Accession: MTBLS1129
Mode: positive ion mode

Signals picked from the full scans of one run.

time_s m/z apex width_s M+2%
63 326.057 3.4e5 4 -
63 484.116 1.3e5 4 8
63 345.031 9.3e4 6 -
63 355.074 3.5e4 4 12
63 318.070 3.2e4 5 -
63 298.571 3.0e4 4 -
63 307.400 2.5e4 3 -
63 538.127 2.5e4 4 10
63 337.041 2.3e4 7 -
72 236.070 2.3e4 9 -
74 236.073 2.4e4 4 -
75 268.103 3.6e4 4 -
78 218.139 7.5e4 3 -
82 110.008 2.4e4 77 -
82 236.073 2.5e4 6 -
89 152.056 3.2e4 6 -
89 137.047 6.8e5 6 -
89 220.999 2.3e4 6 -
89 291.070 3.5e5 8 1
89 559.150 2.5e5 4 3
89 353.041 3.2e4 6 -
90 307.045 1.1e5 8 -
91 214.920 8.2e5 1 -
91 84.960 7.5e5 1 -
91 186.924 1.7e5 2 -
91 232.930 8.8e4 1 -
91 298.045 8.3e4 1 -
91 241.982 2.9e4 2 -
91 88.954 2.2e4 1 -
93 214.090 6.1e4 354 -
94 236.070 2.5e4 9 -
98 236.073 2.4e4 4 -
101 236.070 2.6e4 9 -
104 128.019 1.9e4 77 -
105 143.998 1.0e5 23 -
106 262.166 1.7e5 3 1
112 346.033 1.6e4 2 -
113 464.081 4.6e4 3 3
114 120.082 2.0e6 3 -
114 166.088 3.1e5 2 -
114 103.055 2.5e5 2 -
114 250.038 3.5e4 2 -
114 95.049 3.0e4 2 -
114 118.066 2.7e4 2 -
114 149.060 2.0e4 2 -
114 120.337 1.6e4 1 -
116 320.096 3.1e4 2 -
117 222.135 1.7e4 2 -
118 488.235 4.2e4 2 3
118 250.093 3.0e4 2 -
120 364.876 2.0e4 2 -
121 214.920 8.6e5 1 -
121 84.960 7.6e5 1 -
121 88.953 2.0e4 1 -
121 167.013 1.8e4 6 -
123 472.241 2.3e4 2 -
127 217.104 9.7e4 2 -
128 230.141 9.6e4 2 -
128 384.116 7.6e4 2 2
129 247.128 2.2e4 2 -
130 232.154 1.6e4 2 -
133 417.244 1.9e4 2 -
134 472.757 1.8e4 2 -
134 302.195 3.8e4 2 -
136 391.229 2.0e4 2 -
138 298.097 1.7e5 2 4
138 261.130 7.8e4 3 -
138 136.062 3.9e4 2 -
140 485.358 5.2e4 2 4
140 148.113 4.2e4 2 -
140 243.184 3.5e4 2 -
140 188.071 9.2e5 2 1
140 146.060 1.2e5 2 -
140 118.066 6.0e4 2 -
140 205.097 3.3e4 2 -
140 170.060 2.4e4 2 -
140 159.092 1.7e4 2 -
141 622.327 2.4e4 2 -
141 622.074 1.7e4 2 -
143 475.253 2.2e4 2 -
143 475.506 2.1e4 2 -
143 143.996 5.5e4 40 -
144 437.261 6.4e4 2 -
146 305.158 5.8e4 3 -
146 283.175 1.7e4 2 -
147 529.790 2.3e4 2 -
151 269.126 2.4e4 2 -
151 214.920 1.0e6 1 -
151 84.960 8.1e5 1 -
151 344.880 1.8e5 1 -
151 298.045 6.3e4 1 -
151 88.953 2.1e4 1 -
151 198.940 1.7e4 1 -
151 167.012 1.8e4 254 -
152 206.139 6.5e4 2 -
152 195.086 2.0e4 2 -
153 349.184 5.1e4 2 -
153 327.200 2.2e4 3 -
154 327.204 2.1e4 3 -
154 653.325 1.9e4 2 -
